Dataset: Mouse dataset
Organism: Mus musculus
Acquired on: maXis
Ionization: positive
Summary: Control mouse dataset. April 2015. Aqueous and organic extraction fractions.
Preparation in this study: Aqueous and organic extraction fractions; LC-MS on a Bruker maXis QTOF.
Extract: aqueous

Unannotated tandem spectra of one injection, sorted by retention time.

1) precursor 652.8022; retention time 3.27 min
129.102 100
130.088 12
147.111 19
195.112 10
198.130 11
209.092 13
213.088 29
226.118 39
244.126 29
258.143 15
276.157 19
344.124 16
373.172 16
389.233 15
415.165 16
530.766 10
544.202 16
652.806 42

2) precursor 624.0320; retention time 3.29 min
477.989 5
540.004 12
622.029 100

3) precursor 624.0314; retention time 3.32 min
540.005 10
622.029 100

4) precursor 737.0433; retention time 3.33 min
129.102 17
159.077 12
189.086 11
226.114 16
227.066 50
245.075 42
258.106 20
275.207 15
288.116 23
304.111 11
316.112 100
317.114 21
387.148 42
388.150 12
437.148 11
486.209 12
532.333 11
645.421 10

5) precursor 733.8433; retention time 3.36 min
129.101 7
147.111 6
187.069 6
217.079 9
227.064 36
245.076 24
248.159 7
258.107 8
286.101 6
288.118 31
316.113 100
317.114 17
349.205 16
387.149 54
388.152 14
462.287 7
486.217 9
678.356 8

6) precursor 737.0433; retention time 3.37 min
129.102 10
143.120 6
147.112 7
187.072 8
213.084 7
227.066 47
228.072 7
245.076 20
258.111 7
288.118 19
304.110 8
316.113 100
317.113 17
341.147 7
349.205 14
369.137 9
387.149 38
388.149 17

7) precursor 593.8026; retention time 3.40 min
120.079 29
129.101 100
172.072 26
183.149 32
185.090 32
201.123 38
205.097 27
209.089 41
211.140 30
226.078 31
226.116 25
240.131 31
248.161 29
257.086 25
269.090 36
286.121 32
326.170 63
413.204 26

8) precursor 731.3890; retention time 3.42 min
110.071 34
129.099 24
136.074 21
199.105 29
201.118 20
227.066 47
245.074 39
248.156 21
288.119 33
299.137 33
316.114 61
316.185 100
317.119 28
317.143 43
317.189 30
370.210 22
387.150 73
388.219 20

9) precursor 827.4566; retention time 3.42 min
155.081 22
226.121 42
272.160 21
283.137 29
354.176 100
371.198 26
382.195 22
425.256 31
453.244 38
454.255 34
522.265 24
540.274 29
639.341 30
641.356 87
642.364 38
710.378 32
824.431 32
827.465 60

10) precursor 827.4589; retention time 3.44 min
171.109 17
187.105 24
226.118 18
283.138 21
285.151 22
354.175 71
356.199 16
425.246 27
453.243 70
454.245 23
522.258 16
524.285 27
540.272 31
639.342 20
641.360 100
642.362 21
692.376 17
827.453 39

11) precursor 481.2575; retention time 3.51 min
110.071 11
115.086 5
120.081 7
129.102 8
136.073 11
147.113 9
156.072 5
169.133 7
170.082 5
189.086 5
195.084 5
218.075 5
237.128 5
244.164 8
251.147 5
410.225 5
467.263 5
481.260 100

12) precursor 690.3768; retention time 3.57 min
129.103 10
133.059 10
136.076 16
183.147 83
204.096 18
211.144 52
213.122 13
249.158 15
277.154 23
282.181 27
288.118 10
316.112 15
374.206 15
397.208 19
414.235 100
415.237 14
558.317 11
690.380 12

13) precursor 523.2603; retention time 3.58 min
102.055 42
110.070 100
116.071 46
129.101 39
136.073 48
141.098 36
158.092 38
159.095 40
159.111 40
169.130 48
175.120 64
183.111 35
195.084 33
201.122 36
215.136 45
216.096 46
217.078 66
222.123 42

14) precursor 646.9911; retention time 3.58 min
129.102 65
159.093 54
169.094 45
185.164 65
229.114 42
244.092 76
285.156 58
322.139 44
339.182 41
386.703 57
484.238 47
501.276 60
521.259 100
521.755 83
522.256 53
569.940 52
635.797 49
645.006 41

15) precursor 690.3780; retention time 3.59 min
133.062 13
136.075 24
183.148 84
184.151 11
204.096 35
211.143 70
213.125 15
233.141 10
249.159 25
277.153 23
282.180 62
374.207 12
395.266 11
397.204 12
414.233 100
415.232 24
577.287 12
690.376 12

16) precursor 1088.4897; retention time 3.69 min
129.100 9
244.125 8
301.146 7
401.147 9
530.183 17
531.184 7
569.257 10
679.311 7
701.279 7
732.322 16
733.327 7
795.820 7
886.387 8
887.380 8
955.460 8
999.453 13
1000.462 8
1088.487 100

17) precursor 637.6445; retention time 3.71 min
129.102 100
130.105 9
147.112 9
185.091 12
209.091 9
213.086 32
215.138 8
226.118 37
234.143 19
240.133 15
244.128 20
344.127 18
362.237 11
415.161 10
544.205 9
585.250 15
624.332 13
637.643 25

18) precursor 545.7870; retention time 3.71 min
110.071 100
129.102 72
130.064 19
130.086 19
147.109 26
159.090 54
185.089 28
197.129 19
201.087 18
213.088 28
226.117 24
227.163 20
239.112 24
244.165 88
249.099 48
267.106 82
341.219 77
451.187 22

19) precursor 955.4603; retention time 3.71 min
129.101 38
199.100 6
226.116 10
227.101 6
244.127 14
341.184 7
355.150 6
362.236 9
638.307 6
770.381 6
838.885 6
881.481 6
891.925 9
914.421 7
946.952 9
952.459 6
953.395 8
955.463 100

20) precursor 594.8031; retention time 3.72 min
120.082 36
129.102 80
130.087 52
133.060 36
140.070 40
147.111 92
171.076 38
197.122 33
201.120 33
213.087 44
215.138 37
223.097 35
258.106 40
260.198 54
327.135 36
487.757 33
505.259 36
594.805 100

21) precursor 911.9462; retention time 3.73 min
147.113 9
187.073 5
227.066 20
245.076 16
258.109 6
260.196 12
288.119 21
316.113 100
317.115 14
375.222 7
387.150 84
388.152 16
486.217 16
503.319 8
604.355 7
705.412 9
718.879 6
911.948 92

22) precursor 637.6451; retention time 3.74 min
102.055 11
129.102 100
147.112 10
185.092 11
209.091 10
213.085 47
214.088 10
226.118 30
234.144 18
240.133 19
243.135 9
244.128 26
344.125 21
362.237 14
544.206 11
585.249 11
624.330 16
637.645 15

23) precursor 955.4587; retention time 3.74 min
129.103 32
215.137 21
226.118 54
235.115 19
244.128 35
320.158 21
355.168 24
373.179 21
424.229 21
585.276 20
769.861 21
833.438 23
860.386 20
916.391 21
946.954 21
951.466 22
952.433 19
955.458 100

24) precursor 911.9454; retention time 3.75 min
129.101 9
147.112 8
227.066 17
245.076 21
258.108 8
260.195 20
288.117 18
316.113 100
317.117 13
375.221 8
387.150 65
388.154 12
486.216 14
487.220 6
503.322 7
705.414 7
818.504 7
911.947 66

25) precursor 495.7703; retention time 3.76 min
110.070 63
115.086 50
120.079 70
129.101 45
136.075 61
143.119 62
146.062 84
147.110 67
173.128 52
175.117 68
183.149 44
212.142 49
232.133 45
240.130 67
319.167 75
352.702 45
430.240 51
447.269 100

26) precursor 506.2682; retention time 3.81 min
102.056 31
120.083 64
127.088 33
129.102 100
130.087 33
136.078 59
137.075 42
159.089 39
169.093 30
175.116 30
183.147 48
184.109 29
199.107 28
201.123 43
211.144 32
219.143 30
230.111 31
235.115 32

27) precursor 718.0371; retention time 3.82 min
129.101 100
147.113 25
201.085 10
209.091 11
213.086 30
216.133 10
226.117 40
240.131 11
244.128 25
247.073 7
260.195 20
344.127 16
355.159 7
415.163 9
544.205 12
585.250 9
603.414 8
718.040 58

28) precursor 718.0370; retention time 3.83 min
129.102 100
130.104 12
147.113 14
185.090 11
199.106 11
209.091 14
213.083 31
216.134 10
226.118 32
240.132 11
244.128 21
260.193 17
344.125 17
415.164 10
475.325 10
544.204 16
712.041 10
718.037 32

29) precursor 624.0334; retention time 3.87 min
540.005 10
622.029 100

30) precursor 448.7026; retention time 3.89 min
103.051 19
104.053 47
110.072 22
120.080 89
129.102 100
133.059 60
136.075 20
169.093 20
199.109 61
200.103 19
201.109 22
227.103 51
229.103 20
276.170 44
288.136 38
314.179 21
358.142 39
407.211 23

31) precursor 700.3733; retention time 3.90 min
110.069 40
129.102 76
133.061 36
136.074 31
183.148 39
233.149 100
244.094 50
322.174 32
326.171 60
454.224 45
525.258 35
532.301 34
584.802 32
634.830 36
643.341 97
644.343 37
691.361 37
691.871 31

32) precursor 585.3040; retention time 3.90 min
120.079 63
127.084 28
129.102 100
136.074 26
147.113 32
169.058 25
173.127 24
185.091 29
187.070 25
201.122 25
213.086 36
226.119 33
227.100 36
228.108 25
244.130 53
244.164 86
266.115 25
284.129 28

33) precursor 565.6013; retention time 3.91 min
102.056 17
120.080 13
129.102 100
130.086 12
147.113 16
185.092 19
201.085 16
209.092 22
213.086 40
215.138 21
226.118 33
240.132 30
244.129 23
262.139 27
344.126 18
391.199 12
409.205 27
415.162 12

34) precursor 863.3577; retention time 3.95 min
130.063 45
136.074 27
143.044 19
159.093 31
199.102 20
221.089 20
234.147 28
242.076 48
274.118 100
302.113 44
359.134 88
398.173 18
420.221 27
548.281 26
712.809 20
713.307 31
817.379 32
863.365 19

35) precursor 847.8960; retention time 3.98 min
129.101 85
136.074 30
138.082 38
183.152 29
199.067 29
205.093 31
226.153 34
244.131 55
262.139 35
587.229 33
653.286 34
702.319 34
766.398 40
775.315 31
806.347 34
844.906 43
845.451 31
847.899 100

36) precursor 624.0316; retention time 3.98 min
477.987 4
540.006 11
622.028 100

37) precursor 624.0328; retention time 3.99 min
477.988 6
540.007 12
622.029 100

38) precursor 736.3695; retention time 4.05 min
129.103 50
136.072 26
155.120 29
169.130 23
173.088 28
200.136 66
211.137 23
228.135 60
237.121 100
238.126 31
244.164 56
265.118 37
266.145 28
296.122 26
355.196 25
357.180 33
502.232 31
679.412 37

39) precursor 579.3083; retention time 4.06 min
120.080 79
129.101 100
136.076 60
158.090 40
159.092 44
173.088 41
173.130 38
183.149 43
186.087 54
187.108 65
195.110 36
201.083 45
201.121 36
213.127 39
215.098 38
226.158 58
233.167 56
244.171 48

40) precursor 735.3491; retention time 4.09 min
110.072 41
136.077 37
155.083 37
183.115 38
199.108 38
200.138 62
212.099 39
227.104 45
237.123 100
265.117 50
268.165 41
270.117 33
279.101 33
343.197 91
344.202 33
352.209 33
679.414 35
684.297 35

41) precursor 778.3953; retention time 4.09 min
110.069 34
116.068 27
129.105 32
136.076 100
173.092 37
199.108 54
200.133 52
201.081 40
215.136 28
227.101 71
228.131 29
244.127 35
261.153 31
428.212 29
463.219 30
549.215 29
601.364 28
776.387 48

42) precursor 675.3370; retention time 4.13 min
110.069 19
120.078 12
129.102 100
136.074 20
201.089 18
209.089 13
213.085 19
216.135 13
226.118 23
227.102 15
240.131 17
244.128 16
344.128 28
346.130 12
355.159 12
373.175 13
544.205 13
675.344 23

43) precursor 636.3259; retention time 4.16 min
166.085 26
183.146 17
233.149 26
244.092 21
311.139 59
312.145 27
313.154 16
326.167 19
337.115 26
338.123 16
339.132 24
452.217 100
453.217 33
478.196 29
479.201 18
515.246 17
619.274 27
620.277 19

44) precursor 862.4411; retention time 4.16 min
175.118 5
212.101 3
231.096 3
232.136 3
240.132 8
243.140 3
287.140 7
302.145 4
332.129 4
346.175 3
356.161 4
413.181 9
429.229 3
431.195 4
559.281 3
622.019 5
842.478 5
862.440 100

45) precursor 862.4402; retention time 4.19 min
129.098 6
138.055 8
187.105 6
201.123 5
212.099 6
215.137 8
235.104 6
244.090 5
297.153 7
302.140 8
409.246 6
413.187 7
431.192 8
622.026 6
633.874 5
698.871 6
860.319 5
862.439 100

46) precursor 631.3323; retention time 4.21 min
102.054 43
120.082 60
129.064 77
129.101 100
136.075 51
155.080 60
197.128 60
201.086 54
212.101 55
226.117 45
240.096 78
244.128 45
249.125 48
258.107 82
329.146 56
416.292 51
581.971 41
631.337 56

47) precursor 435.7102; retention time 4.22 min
104.052 16
110.072 23
120.080 100
121.083 13
129.104 30
130.063 12
143.119 13
155.081 37
162.022 12
177.099 21
186.084 12
187.110 24
200.141 13
204.132 12
208.110 12
245.157 17
254.141 15
302.145 14

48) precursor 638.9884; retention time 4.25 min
110.069 33
120.081 47
129.102 55
143.079 100
147.111 35
166.085 31
175.087 43
183.147 38
185.126 32
235.105 100
244.167 43
298.144 35
311.140 38
392.243 33
414.153 32
452.209 42
453.216 35
478.191 37

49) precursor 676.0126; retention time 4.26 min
110.071 100
120.083 25
129.102 37
132.102 26
136.074 30
183.150 22
187.144 21
223.154 88
226.152 32
233.149 55
244.092 38
251.151 66
252.150 24
326.172 32
396.201 21
454.228 20
529.238 67
635.320 21

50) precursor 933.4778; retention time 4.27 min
136.074 2
175.120 2
245.096 2
258.145 2
302.146 3
327.127 2
358.178 3
371.148 2
445.202 2
472.248 3
484.219 3
485.220 2
502.223 2
503.230 2
513.233 2
688.318 2
915.463 2
933.480 100

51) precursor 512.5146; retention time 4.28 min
101.068 46
110.071 76
112.086 38
120.082 52
129.101 100
141.102 44
147.113 37
158.089 46
159.115 39
169.098 48
178.130 43
183.112 41
187.108 92
201.123 68
213.087 56
215.107 47
298.119 41
340.191 36

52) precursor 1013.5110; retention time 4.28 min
133.058 31
159.093 28
187.104 27
223.155 37
234.149 33
251.150 100
257.092 27
313.114 29
326.172 30
414.219 26
529.239 65
530.245 31
547.267 45
897.944 26
1009.910 34
1010.393 31
1010.917 58
1011.433 30

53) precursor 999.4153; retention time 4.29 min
129.102 25
159.090 65
201.086 54
234.142 49
254.113 30
272.123 35
274.102 100
387.150 89
420.225 29
545.228 35
548.287 38
573.229 53
630.255 55
631.252 22
806.352 27
817.389 26
989.906 26
990.406 25

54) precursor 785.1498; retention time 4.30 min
129.102 34
136.076 51
183.146 54
185.094 27
187.105 28
200.131 23
201.118 26
229.154 100
243.104 30
249.161 61
326.165 43
483.261 24
501.260 81
502.263 23
715.869 31
716.129 33
716.362 28
783.430 24

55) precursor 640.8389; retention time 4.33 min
110.072 42
120.080 62
129.101 78
136.073 42
157.134 81
159.089 31
185.125 94
187.145 29
188.067 31
197.122 32
207.113 43
213.086 34
214.156 34
235.109 43
244.165 34
302.148 100
364.151 29
493.711 27

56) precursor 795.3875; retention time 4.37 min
129.101 48
171.110 26
199.105 38
214.082 39
256.129 44
325.145 32
384.199 26
403.183 27
412.178 31
430.194 34
446.166 33
456.251 36
499.209 26
517.228 28
612.292 61
621.318 32
630.307 41
795.390 100

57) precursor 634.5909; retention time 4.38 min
120.079 41
129.102 77
136.075 26
155.081 31
173.128 31
183.149 44
185.090 28
187.071 31
187.107 100
201.123 90
212.102 28
213.085 44
215.104 28
226.155 36
270.140 25
302.136 28
315.172 27
498.227 28

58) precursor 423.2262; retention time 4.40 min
104.052 28
110.071 67
120.080 26
124.074 19
143.080 44
157.097 19
180.101 100
185.093 22
187.106 30
201.123 22
213.086 26
223.155 23
251.147 35
260.193 18
313.206 18
330.126 18
366.178 17
397.254 22

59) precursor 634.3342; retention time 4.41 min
102.052 45
110.070 70
120.080 54
127.084 42
129.102 92
136.072 42
155.080 47
173.125 55
183.111 54
185.094 46
187.107 77
197.127 40
199.105 41
201.123 100
215.132 50
227.103 60
244.166 45
312.152 46

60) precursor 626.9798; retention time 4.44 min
120.080 32
129.101 53
136.075 27
155.081 27
159.090 22
207.116 37
212.101 59
226.117 26
297.193 66
298.197 26
325.184 82
326.188 23
410.278 42
438.269 40
530.183 25
542.010 25
624.032 100
625.040 29
